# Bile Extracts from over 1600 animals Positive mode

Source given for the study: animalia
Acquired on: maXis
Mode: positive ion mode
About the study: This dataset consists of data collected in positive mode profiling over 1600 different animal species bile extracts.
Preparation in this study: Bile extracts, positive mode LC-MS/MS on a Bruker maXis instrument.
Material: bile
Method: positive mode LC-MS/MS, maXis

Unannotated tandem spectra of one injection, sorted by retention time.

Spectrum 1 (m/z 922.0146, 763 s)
(123.1108 4)|(299.0428 5)|(301.1353 7)|(515.3802 4)|(539.4398 4)|(575.5134 4)|(616.5038 5)|(622.0392 10)|(922.0164 100)

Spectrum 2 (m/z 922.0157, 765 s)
(301.1555 10)|(302.1466 4)|(324.9935 4)|(550.7944 4)|(575.4445 8)|(622.0179 7)|(623.0225 5)|(677.9653 4)|(721.5853 4)|(922.0189 100)

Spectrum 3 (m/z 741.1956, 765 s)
(149.0479 9)|(167.0601 58)|(168.0549 11)|(184.0634 10)|(225.0458 15)|(227.0514 8)|(239.0887 34)|(240.0912 19)|(281.0469 16)|(299.0590 100)
(300.0154 11)|(300.0599 38)|(301.0641 13)|(313.2750 16)|(341.0138 8)|(344.9812 15)|(345.9842 10)|(355.0661 19)|(357.0672 7)|(358.0720 7)
(359.0086 35)|(359.0285 36)|(359.9912 8)|(360.0356 20)|(400.9775 12)|(415.0453 23)|(416.0306 10)|(475.0176 9)

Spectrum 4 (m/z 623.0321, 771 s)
(125.9958 4)|(269.9359 5)|(287.9492 4)|(289.9433 7)|(290.9285 4)|(291.9395 4)|(311.9484 3)|(329.9553 5)|(331.9528 11)|(333.9482 5)
(351.9583 9)|(352.9400 4)|(353.9595 4)|(373.9669 5)|(393.9713 23)|(395.9669 4)|(413.9775 13)|(415.9679 14)|(455.9877 17)|(457.9884 6)
(475.9960 23)|(477.9886 40)|(478.9848 4)|(540.0072 100)|(541.0058 12)|(558.0168 29)|(559.0199 4)|(623.0336 94)

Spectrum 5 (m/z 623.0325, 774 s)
(125.9928 5)|(247.9319 4)|(269.9391 5)|(287.9466 5)|(289.9447 7)|(290.9302 6)|(291.9387 5)|(292.9232 4)|(309.9514 4)|(331.9529 12)
(333.9497 5)|(351.9577 8)|(353.9579 5)|(373.9638 6)|(393.9707 29)|(395.9653 5)|(413.9751 15)|(415.9734 13)|(455.9877 24)|(457.9820 7)
(475.9935 24)|(477.9893 43)|(478.9875 6)|(540.0062 99)|(541.0074 13)|(558.0185 34)|(559.0206 6)|(623.0315 100)

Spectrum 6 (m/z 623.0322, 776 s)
(206.9712 4)|(269.9351 5)|(287.9458 6)|(289.9475 7)|(290.9267 6)|(291.9391 5)|(311.9486 5)|(331.9535 15)|(333.9525 5)|(349.9650 4)
(351.9581 8)|(352.9451 5)|(353.9511 5)|(373.9688 5)|(393.9722 26)|(395.9665 5)|(413.9769 18)|(415.9746 16)|(455.9880 21)|(457.9815 8)
(475.9936 23)|(477.9876 40)|(478.9893 4)|(540.0067 100)|(541.0083 14)|(558.0181 42)|(559.0242 5)|(623.0300 93)

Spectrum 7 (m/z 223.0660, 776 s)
(114.9604 4)|(121.0319 8)|(132.9788 4)|(134.9577 5)|(148.9795 4)|(149.0252 100)|(150.0106 5)|(150.0344 10)|(156.9783 9)|(167.0257 8)
(168.0182 4)|(188.9321 5)|(194.9952 6)|(207.0370 8)|(208.0309 5)|(209.0182 10)|(219.8795 6)

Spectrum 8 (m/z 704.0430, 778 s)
(223.0676 7)|(224.0667 6)|(225.0331 7)|(300.0612 12)|(355.0766 18)|(429.0826 6)|(497.8229 6)|(602.0004 6)|(623.9886 6)|(643.8544 8)
(644.0018 100)|(644.9720 11)|(645.0121 14)

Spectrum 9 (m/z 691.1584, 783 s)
(167.0257 6)|(167.0588 7)|(169.0488 8)|(225.0420 12)|(227.0454 8)|(239.0827 14)|(241.0822 6)|(242.0874 6)|(301.0739 11)|(343.0176 6)
(346.9802 6)|(357.0644 8)|(358.0280 7)|(359.0342 16)|(359.0641 15)|(361.0127 11)|(361.0381 15)|(362.0379 7)|(363.0309 12)|(432.0966 7)
(540.0067 6)|(602.0074 6)|(622.0005 11)|(622.0402 12)|(623.0034 6)|(688.9094 8)|(689.1586 100)|(691.1597 38)

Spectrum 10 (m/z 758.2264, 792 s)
(149.0486 10)|(167.0575 53)|(168.0525 6)|(184.0747 54)|(225.0421 32)|(226.0439 9)|(239.0957 49)|(240.0998 7)|(281.0531 12)|(299.0612 100)
(300.0597 20)|(301.0562 15)|(344.9761 11)|(355.0691 22)|(356.0464 7)|(356.0768 7)|(357.0709 7)|(359.0288 62)|(360.0248 15)|(361.0292 14)
(415.0312 26)|(416.0395 9)|(417.0274 6)|(429.0912 20)|(430.0879 7)|(431.0819 6)|(503.1089 9)|(504.1015 7)

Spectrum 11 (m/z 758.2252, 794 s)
(167.0571 63)|(168.0597 6)|(184.0759 56)|(223.0650 8)|(225.0433 40)|(226.0460 9)|(239.0949 49)|(240.0939 12)|(281.0480 13)|(285.0098 8)
(295.1057 6)|(299.0615 100)|(300.0599 34)|(301.0592 18)|(303.0211 7)|(344.9765 9)|(355.0703 30)|(356.0701 7)|(357.0607 9)|(359.0211 54)
(360.0295 10)|(361.0201 10)|(373.0821 7)|(415.0356 24)|(416.0396 11)|(429.0838 13)|(430.0948 10)|(503.1023 13)

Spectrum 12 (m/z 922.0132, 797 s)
(301.1376 4)|(451.0036 2)|(922.0138 100)

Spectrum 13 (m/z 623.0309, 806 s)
(204.9733 3)|(269.9352 6)|(274.9313 4)|(287.9467 5)|(289.9421 6)|(290.9274 5)|(291.9387 4)|(329.9582 4)|(331.9519 12)|(333.9528 5)
(351.9591 10)|(353.9564 5)|(354.9402 4)|(373.9683 5)|(393.9687 23)|(395.9646 4)|(413.9752 15)|(415.9712 13)|(455.9868 21)|(457.9795 6)
(475.9948 24)|(477.9902 35)|(478.9848 4)|(540.0053 100)|(541.0088 14)|(558.0163 34)|(559.0136 3)|(623.0319 89)

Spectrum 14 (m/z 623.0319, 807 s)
(125.9916 4)|(204.9724 4)|(269.9367 3)|(287.9474 6)|(289.9454 8)|(290.9297 7)|(291.9405 4)|(331.9540 11)|(333.9501 4)|(351.9597 11)
(352.9446 3)|(353.9551 6)|(373.9664 6)|(391.9789 3)|(393.9707 23)|(395.9689 4)|(413.9776 13)|(415.9708 14)|(455.9864 21)|(457.9865 6)
(475.9934 25)|(477.9896 44)|(478.9840 5)|(540.0060 100)|(541.0116 15)|(558.0168 32)|(559.0258 4)|(623.0319 99)

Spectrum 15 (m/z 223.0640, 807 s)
(121.0305 10)|(149.0244 100)|(150.0323 8)|(167.0316 6)|(208.0305 5)|(209.0189 3)

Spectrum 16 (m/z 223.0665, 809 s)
(121.0331 4)|(131.9749 4)|(138.0593 4)|(148.8077 4)|(149.0237 100)|(150.0307 19)|(159.9657 5)|(207.0333 5)

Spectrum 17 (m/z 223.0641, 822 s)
(103.0589 6)|(105.0790 5)|(121.0070 5)|(121.0325 23)|(149.0247 100)|(150.0286 10)|(200.0139 7)

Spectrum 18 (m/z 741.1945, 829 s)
(149.0436 16)|(167.0586 63)|(223.0479 6)|(224.0705 7)|(225.0487 22)|(239.0935 52)|(240.0965 15)|(241.0894 8)|(281.0508 19)|(285.0086 15)
(299.0623 100)|(300.0630 41)|(301.0503 13)|(303.0026 6)|(344.9484 9)|(344.9801 14)|(345.9911 7)|(355.0611 16)|(356.0704 12)|(357.0449 8)
(359.0286 55)|(360.0290 20)|(361.0111 8)|(361.0401 8)|(361.9626 6)|(415.0258 19)|(416.0379 8)|(429.0846 12)

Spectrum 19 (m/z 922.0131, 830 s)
(342.0293 3)|(446.8153 2)|(565.9792 3)|(677.9818 4)|(678.8725 3)|(769.5361 2)|(790.0075 3)|(922.0214 100)

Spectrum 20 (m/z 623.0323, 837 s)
(125.9936 4)|(204.9765 3)|(267.9421 3)|(269.9361 5)|(287.9459 4)|(289.9434 7)|(290.9267 4)|(291.9411 4)|(311.9461 3)|(331.9530 10)
(333.9471 4)|(351.9622 8)|(373.9678 4)|(393.9703 25)|(395.9664 4)|(411.9772 3)|(413.9753 14)|(415.9699 16)|(455.9879 21)|(457.9865 6)
(475.9910 25)|(477.9888 43)|(478.9806 5)|(540.0051 100)|(541.0079 13)|(558.0158 33)|(559.0222 4)|(623.0307 84)

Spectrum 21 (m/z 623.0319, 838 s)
(247.9369 4)|(269.9299 4)|(287.9475 5)|(289.9398 7)|(290.9368 5)|(291.9380 4)|(311.9435 5)|(329.9554 4)|(331.9512 11)|(351.9604 9)
(352.9469 4)|(353.9571 4)|(373.9672 4)|(391.9741 4)|(393.9692 24)|(395.9632 6)|(413.9774 17)|(415.9708 16)|(455.9861 22)|(457.9827 7)
(475.9902 23)|(477.9866 40)|(478.9800 5)|(540.0060 100)|(541.0131 13)|(558.0172 35)|(559.0208 5)|(623.0316 99)
